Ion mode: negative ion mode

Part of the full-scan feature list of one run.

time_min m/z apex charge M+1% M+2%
7.18 180.936 1.2e1 - - -
7.18 441.668 1.2e1 - - -
7.19 301.769 2.9e1 - - -
7.19 454.658 1.7e1 - - -
7.21 310.766 3.3e1 - - -
7.21 248.931 2.8e1 - - -
7.21 298.784 2.6e1 - - -
7.21 390.788 2.3e1 - - -
7.21 527.673 2.1e1 - - -
7.21 418.784 1.5e1 - - -
7.21 598.251 1.4e1 - - -
7.21 229.811 9.1e0 - - -
7.21 598.633 9.1e0 - - -
7.23 322.745 2.4e1 - - -
7.23 238.859 2.3e1 - - -
7.23 101.965 1.6e1 - - -
7.24 189.878 1.1e1 - - -
7.26 450.658 1.7e1 - - -
7.26 174.855 1.5e1 - - -
7.26 670.572 1.2e1 - - -
7.26 178.844 1.1e1 - - -
7.28 220.818 3.0e1 - - -
7.28 200.883 2.1e1 - - -
7.30 137.002 2.5e1 - - -
7.30 190.883 2.4e1 - - -
7.31 299.774 2.7e1 - - -
7.31 437.679 1.3e1 - - -
7.33 248.926 2.3e1 - - -
7.33 145.896 1.9e1 - - -
7.33 492.714 1.7e1 - - -
7.33 562.691 1.5e1 - - -
7.33 415.753 8.9e0 - - -
7.35 262.810 1.8e1 - - -
7.35 142.890 1.7e1 - - -
7.36 246.849 2.8e1 - - -
7.36 180.931 1.1e1 - - -
7.38 344.839 2.9e1 - - -
7.38 644.614 2.2e1 - - -
7.38 732.501 8.1e0 - - -
7.40 309.769 1.9e1 - - -
7.40 528.693 1.7e1 - - -
7.40 628.565 1.1e1 - - -
7.41 430.777 1.8e1 - - -
7.41 214.822 1.6e1 - - -
7.41 216.816 1.5e1 - - -
7.41 189.882 1.1e1 - - -
7.41 517.616 8.1e0 - - -
7.43 450.658 2.3e1 - - -
7.43 257.830 1.0e1 - - -
7.43 554.631 9.9e0 - - -
7.45 148.895 2.9e1 - - -
7.45 142.892 2.6e1 - - -
7.45 188.880 2.2e1 - - -
7.48 496.707 2.1e1 - - -
7.48 217.820 1.8e1 - - -
7.48 416.739 1.4e1 - - -
7.48 356.714 1.0e1 - - -
7.50 298.786 3.2e1 - - -
7.50 363.713 2.5e1 - - -
7.50 245.847 1.9e1 - - -
7.50 320.743 1.7e1 - - -
7.50 323.751 1.3e1 - - -
7.50 158.929 1.0e1 - - -
7.50 675.538 9.3e0 - - -
7.52 236.862 1.3e1 - - -
7.53 340.845 2.5e1 - - -
7.53 163.887 1.8e1 - - -
7.53 596.628 1.5e1 - - -
7.53 556.639 1.3e1 - - -
7.55 318.740 1.6e1 - - -
7.55 294.791 1.5e1 - - -
7.55 457.776 1.1e1 - - -
7.57 242.848 3.2e1 - - -
7.57 145.892 2.5e1 - - -
7.57 184.883 2.5e1 - - -
7.57 640.593 1.4e1 - - -
7.57 241.853 9.1e0 - - -
7.58 187.879 1.7e1 - - -
7.58 245.806 1.0e1 - - -
7.60 218.821 2.2e1 - - -
7.60 442.663 1.5e1 - - -
7.60 368.730 1.4e1 - - -
7.62 531.703 2.1e1 - - -
7.62 314.771 1.5e1 - - -
7.62 117.924 7.1e0 - - -
7.64 246.851 2.7e1 - - -
7.64 243.845 2.1e1 - - -
7.64 176.854 1.4e1 - - -
7.64 123.964 1.0e1 - - -
7.64 554.650 9.5e0 - - -
7.65 301.775 2.7e1 - - -
7.65 200.885 2.4e1 - - -
7.65 316.858 1.5e1 - - -
7.65 208.862 8.6e0 - - -
7.67 429.790 2.5e1 - - -
7.67 246.925 2.3e1 - - -
7.67 222.821 1.8e1 - - -
7.67 628.567 1.5e1 - - -
7.67 182.931 1.4e1 - - -
7.67 323.744 1.3e1 - - -
7.69 320.738 2.3e1 - - -
7.69 503.703 1.6e1 - - -
7.69 316.851 1.4e1 - - -
7.69 100.930 1.2e1 - - -
7.69 407.700 8.1e0 - - -
7.70 299.775 2.5e1 - - -
7.70 486.667 1.5e1 - - -
7.70 234.868 1.5e1 - - -
7.70 566.661 1.3e1 - - -
7.70 271.854 9.1e0 - - -
7.72 240.856 3.3e1 - - -
7.72 562.695 1.4e1 - - -
7.74 344.843 2.6e1 - - -
7.75 361.715 2.7e1 - - -
7.75 148.900 2.3e1 - - -
7.75 101.963 2.1e1 - - -
7.77 259.814 1.9e1 - - -
7.77 646.612 1.0e1 - - -
7.79 366.711 2.5e1 - - -
7.79 362.708 2.2e1 - - -
7.79 248.930 2.1e1 - - -
7.79 300.866 1.1e1 - - -
7.81 246.848 3.2e1 - - -
7.81 526.633 1.5e1 - - -
7.81 314.765 1.5e1 - - -
7.81 184.881 1.4e1 - - -
7.82 142.889 2.0e1 - - -
7.82 506.591 1.3e1 - - -
7.82 637.583 1.3e1 - - -
7.84 243.854 1.9e1 - - -
7.84 452.664 1.6e1 - - -
7.86 531.702 2.7e1 - - -
7.86 248.849 1.3e1 - - -
7.86 104.927 1.0e1 - - -
7.87 344.846 2.6e1 - - -
7.87 634.614 1.3e1 - - -
7.89 429.782 2.9e1 - - -
7.89 148.895 2.1e1 - - -
7.91 240.858 3.4e1 - - -
7.91 310.765 2.3e1 - - -
7.92 248.933 2.0e1 - - -
7.92 320.740 1.9e1 - - -
7.92 342.839 1.8e1 - - -
7.92 358.720 1.7e1 - - -
7.92 680.541 7.1e0 - - -
7.94 238.856 2.1e1 - - -
7.94 163.887 2.1e1 - - -
7.94 452.656 1.5e1 - - -
7.94 245.850 1.4e1 - - -
7.94 183.002 7.1e0 - - -
7.96 100.927 2.0e1 - - -
7.96 187.881 1.4e1 - - -
7.96 189.883 1.1e1 - - -
7.98 200.886 2.9e1 - - -
7.98 174.892 2.1e1 - - -
7.98 296.792 2.0e1 - - -
7.99 301.775 3.2e1 - - -
7.99 102.930 2.3e1 - - -
7.99 318.746 2.0e1 - - -
7.99 174.887 1.8e1 - - -
7.99 236.858 1.5e1 - - -
7.99 453.669 1.1e1 - - -
8.01 305.843 1.1e1 - - -
8.03 146.928 1.7e1 - - -
8.03 242.805 1.2e1 - - -
8.04 429.785 3.0e1 - - -
8.04 218.819 1.8e1 - - -
8.04 446.658 1.6e1 - - -
8.08 340.841 3.2e1 - - -
8.08 190.882 3.0e1 - - -
8.08 142.890 2.1e1 - - -
8.09 101.961 1.5e1 - - -
8.11 240.853 3.3e1 - - -
8.11 202.883 2.8e1 - - -
8.11 187.880 1.7e1 - - -
8.11 204.878 1.5e1 - - -
8.11 158.931 1.1e1 - - -
8.11 296.856 9.1e0 - - -
8.11 160.932 7.1e0 - - -
8.13 174.855 1.6e1 - - -
8.13 566.689 1.1e1 - - -
8.15 166.885 1.8e1 - - -
8.16 318.750 2.2e1 - - -
8.16 188.879 1.9e1 - - -
8.16 416.748 1.7e1 - - -
8.16 324.738 1.2e1 - - -
8.18 101.965 2.5e1 - - -
8.18 202.886 2.5e1 - - -
8.18 186.881 1.2e1 - - -
8.18 123.964 1.0e1 - - -
8.18 136.888 7.1e0 - - -
8.20 298.786 2.9e1 - - -
8.20 100.929 1.8e1 - - -
8.20 260.809 1.7e1 - - -
8.20 402.698 1.5e1 - - -
8.20 117.923 1.3e1 - - -
8.21 218.823 2.2e1 - - -
8.21 180.933 1.4e1 - - -
8.21 348.815 1.2e1 - - -
8.23 104.925 1.3e1 - - -
8.23 647.554 9.1e0 - - -
8.25 248.929 2.0e1 - - -
8.25 321.740 1.1e1 - - -
8.25 118.923 8.1e0 - - -
8.26 296.782 2.3e1 - - -
8.26 163.884 1.9e1 - - -
8.26 524.661 8.5e0 - - -
8.28 143.892 2.9e1 - - -
8.28 244.845 2.9e1 - - -
8.28 238.863 2.7e1 - - -
8.28 301.780 2.7e1 - - -
8.30 202.889 3.3e1 - - -
8.30 140.894 3.2e1 - - -
8.30 142.888 2.4e1 - - -
8.30 166.881 1.9e1 - - -
8.30 174.857 1.7e1 - - -
8.30 158.931 1.3e1 - - -
8.32 342.844 2.7e1 - - -
8.32 438.670 1.1e1 - - -
8.32 610.619 1.0e1 - - -
8.33 270.854 3.6e1 - - -
8.35 363.714 2.7e1 - - -
8.37 401.792 3.0e1 1 37 -
8.37 322.737 1.9e1 - - -
8.37 358.715 1.8e1 - - -
8.37 312.768 1.7e1 - - -
8.38 344.845 3.2e1 - - -
8.38 258.816 2.2e1 - - -
8.38 295.799 9.5e0 - - -
8.40 319.754 2.1e1 - - -
8.40 246.927 1.4e1 - - -
8.40 438.661 1.2e1 - - -
8.40 486.660 1.2e1 - - -
8.42 360.716 2.3e1 - - -
8.42 322.742 2.2e1 - - -
8.42 246.847 2.0e1 - - -
8.42 217.816 1.8e1 - - -
8.42 146.929 1.7e1 - - -
8.42 204.883 1.5e1 - - -
8.42 537.685 8.1e0 - - -
8.43 102.930 3.1e1 - - -
8.43 298.784 2.8e1 - - -
8.43 586.580 1.1e1 - - -
8.45 220.819 3.3e1 - - -
8.45 244.846 2.6e1 - - -
8.45 448.673 1.4e1 - - -
8.45 540.707 1.1e1 - - -
8.45 534.704 1.0e1 - - -
8.45 247.930 1.0e1 - - -
8.45 124.962 9.1e0 - - -
8.47 190.882 2.6e1 - - -
8.49 145.893 2.4e1 - - -
8.49 174.892 1.7e1 - - -
8.50 362.715 2.6e1 - - -
8.52 240.852 3.4e1 - - -
8.52 320.738 2.5e1 - - -
8.52 148.894 2.3e1 - - -
8.52 638.606 1.9e1 - - -
8.52 314.745 1.1e1 - - -
8.54 250.852 1.3e1 - - -
8.55 318.745 2.2e1 - - -
8.57 246.850 2.4e1 - - -
8.59 102.962 1.5e1 - - -
8.60 303.770 3.3e1 - - -
8.60 242.852 2.9e1 - - -
8.60 256.821 2.6e1 - - -
8.60 368.727 1.5e1 - - -
8.60 104.922 1.3e1 - - -
8.60 414.735 1.1e1 - - -
8.62 301.772 2.5e1 - - -
8.62 236.857 1.7e1 - - -
8.62 457.780 1.5e1 - - -
8.64 100.926 1.9e1 - - -
8.64 366.717 1.7e1 - - -
8.66 246.925 1.7e1 - - -
8.67 250.931 2.3e1 - - -
8.67 219.822 2.0e1 - - -
8.67 379.695 1.6e1 - - -
8.67 324.742 1.5e1 - - -
8.67 449.669 1.3e1 - - -
8.67 237.863 1.2e1 - - -
8.67 416.730 1.2e1 - - -
8.67 176.891 9.2e0 - - -
8.69 344.848 3.2e1 - - -
8.69 298.780 2.3e1 - - -
8.69 253.833 9.1e0 - - -
8.71 303.774 2.7e1 - - -
8.71 429.781 2.4e1 - - -
8.71 259.816 2.3e1 - - -
8.71 309.769 1.8e1 - - -
8.71 217.820 1.8e1 - - -
8.72 296.784 1.9e1 - - -
8.72 234.861 1.3e1 - - -
8.72 318.733 1.3e1 - - -
8.74 163.883 2.6e1 - - -
8.74 166.881 1.7e1 - - -
8.74 437.659 1.2e1 - - -
8.74 505.707 1.1e1 - - -
8.76 142.889 2.5e1 - - -
8.76 184.885 1.6e1 - - -
8.76 245.849 1.4e1 - - -
8.76 206.871 9.1e0 - - -
8.77 340.847 2.9e1 - - -
8.77 260.812 2.9e1 - - -
8.77 322.742 1.9e1 - - -
8.77 476.691 1.4e1 - - -
8.77 512.710 1.1e1 - - -
8.79 440.679 1.4e1 - - -
8.81 401.806 1.8e1 - - -
8.81 533.697 1.7e1 - - -
8.83 246.849 3.3e1 - - -
8.83 240.856 3.2e1 - - -
8.84 102.930 2.7e1 - - -
8.84 142.888 2.5e1 - - -
8.84 101.963 1.9e1 - - -
8.84 368.720 1.7e1 - - -
8.84 261.815 1.5e1 - - -
8.84 454.661 1.2e1 - - -
8.84 461.739 1.1e1 - - -
8.84 751.523 9.1e0 - - -
8.86 248.929 1.7e1 - - -
8.86 100.930 1.7e1 - - -
8.88 218.820 2.5e1 - - -
8.88 236.862 1.2e1 - - -
8.88 192.882 1.1e1 - - -
8.88 261.807 1.1e1 - - -
8.89 148.894 2.1e1 - - -
8.89 166.887 1.9e1 - - -
8.89 189.880 1.8e1 - - -
8.89 568.679 8.1e0 - - -
8.91 137.002 2.6e1 - - -
8.91 176.851 2.2e1 - - -
8.91 444.686 1.4e1 - - -
8.93 340.849 2.5e1 - - -
8.93 360.720 2.2e1 - - -
8.93 310.760 2.2e1 - - -
8.95 186.881 1.2e1 - - -
8.95 180.937 8.1e0 - - -
8.96 190.880 2.8e1 - - -
8.96 316.742 1.6e1 - - -
8.98 298.782 2.4e1 - - -
8.98 496.709 2.2e1 - - -
8.98 243.847 2.1e1 - - -
8.98 238.859 2.0e1 - - -
8.98 245.852 1.7e1 - - -
8.98 136.887 1.2e1 - - -
8.98 158.930 1.0e1 - - -
9.00 148.897 3.0e1 - - -
9.00 526.069 2.7e1 - - -
9.00 676.932 1.1e1 - - -
9.00 785.927 1.0e1 - - -
9.01 216.818 1.4e1 - - -
9.01 628.969 1.1e1 - - -
9.01 231.806 6.1e0 - - -
9.03 307.773 3.6e1 - - -
9.03 188.881 1.6e1 - - -
9.03 123.965 1.0e1 - - -
9.05 677.992 1.8e1 - - -
9.05 529.032 1.7e1 - - -
9.05 102.961 1.6e1 - - -
9.05 774.874 1.6e1 - - -
9.05 118.923 1.6e1 - - -
9.05 406.696 1.1e1 - - -
9.06 632.975 3.4e1 - - -
9.06 531.056 2.8e1 - - -
9.06 117.924 1.5e1 - - -
9.06 316.854 1.5e1 - - -
9.06 182.933 1.2e1 - - -
9.06 566.689 7.1e0 - - -
9.08 410.727 1.3e1 - - -
9.08 311.774 9.1e0 - - -
9.08 180.932 9.1e0 - - -
9.10 310.770 2.2e1 - - -
9.10 166.888 2.1e1 - - -
9.10 780.890 1.8e1 - - -
9.10 214.822 1.7e1 - - -
9.10 261.810 1.4e1 - - -
9.10 484.729 1.2e1 - - -
9.10 626.958 9.1e0 - - -
9.12 163.888 2.1e1 - - -
9.12 188.876 1.6e1 - - -
9.13 636.999 2.9e1 - - -
9.13 102.932 2.7e1 - - -
9.13 303.770 2.7e1 - - -
9.13 342.844 2.3e1 - - -
9.13 216.821 1.8e1 - - -
9.13 528.051 1.4e1 - - -
9.15 300.781 3.4e1 - - -
9.15 190.884 3.0e1 - - -
9.15 145.889 2.7e1 - - -
9.15 250.935 1.7e1 - - -
9.15 178.842 1.4e1 - - -
9.15 221.144 1.4e1 - - -
9.15 222.814 1.4e1 - - -
9.17 243.854 2.2e1 - - -
9.17 237.864 1.3e1 - - -
9.17 642.577 1.2e1 - - -
9.18 140.893 3.2e1 - - -
9.18 320.744 3.0e1 - - -
9.18 244.849 2.7e1 - - -
